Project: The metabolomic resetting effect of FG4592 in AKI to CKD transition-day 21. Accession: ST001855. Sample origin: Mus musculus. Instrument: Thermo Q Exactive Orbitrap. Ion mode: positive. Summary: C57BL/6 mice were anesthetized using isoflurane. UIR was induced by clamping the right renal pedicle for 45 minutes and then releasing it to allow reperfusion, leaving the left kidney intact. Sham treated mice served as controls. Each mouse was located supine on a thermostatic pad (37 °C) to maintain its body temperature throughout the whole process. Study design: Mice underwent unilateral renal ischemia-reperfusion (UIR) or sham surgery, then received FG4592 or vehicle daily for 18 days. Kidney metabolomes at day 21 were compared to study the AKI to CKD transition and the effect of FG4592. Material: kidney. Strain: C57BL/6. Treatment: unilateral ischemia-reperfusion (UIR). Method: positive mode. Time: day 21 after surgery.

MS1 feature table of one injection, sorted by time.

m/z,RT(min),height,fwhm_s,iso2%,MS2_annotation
104.1,0.56,1.3e7,7,-,
127.0,0.56,1.2e7,5,26,
130.0,0.56,7.4e6,5,-,
144.1,0.56,5.3e6,5,-,
145.0,0.58,1.3e7,26,1,
127.0,0.58,9.1e6,6,21,
155.0,0.58,6.9e6,9,-,
170.0,0.58,4.7e6,10,6,
279.2,0.61,1.9e7,4,-,
100.1,0.63,3.6e7,10,6,
127.0,0.63,8.2e6,32,24,
130.0,0.63,6.5e6,10,-,
279.2,0.65,2.3e7,10,-,
100.1,0.70,3.8e7,13,-,
149.0,0.70,2.5e7,6,-,
130.1,0.75,6.1e6,6,-,
149.0,0.77,2.4e7,9,-,
100.1,0.87,3.8e7,7,-,
149.0,0.87,2.6e7,13,-,
130.0,0.87,6.1e6,19,-,
118.1,0.87,4.8e6,30,-,
149.0,0.92,2.3e7,10,5,
324.2,0.94,4.6e6,40,-,C18H30NO4+
149.0,0.97,2.7e7,20,4,
279.2,0.97,2.6e7,6,-,
279.2,1.09,2.5e7,6,-,
100.1,1.13,3.5e7,7,-,
151.0,1.13,4.6e6,4,7,
128.0,1.16,7.0e7,6,1,
110.0,1.16,1.8e7,4,28,
90.5,1.16,4.4e6,6,-,
110.0,1.18,3.8e7,7,15,
146.0,1.18,2.7e7,8,17,
100.0,1.18,2.4e7,8,19,
129.0,1.18,1.8e7,8,5,
152.0,1.18,1.8e7,8,7,
105.0,1.18,1.4e7,8,13,
141.1,1.18,1.2e7,6,18,
126.0,1.18,1.1e7,6,14,
118.0,1.18,9.8e6,6,19,
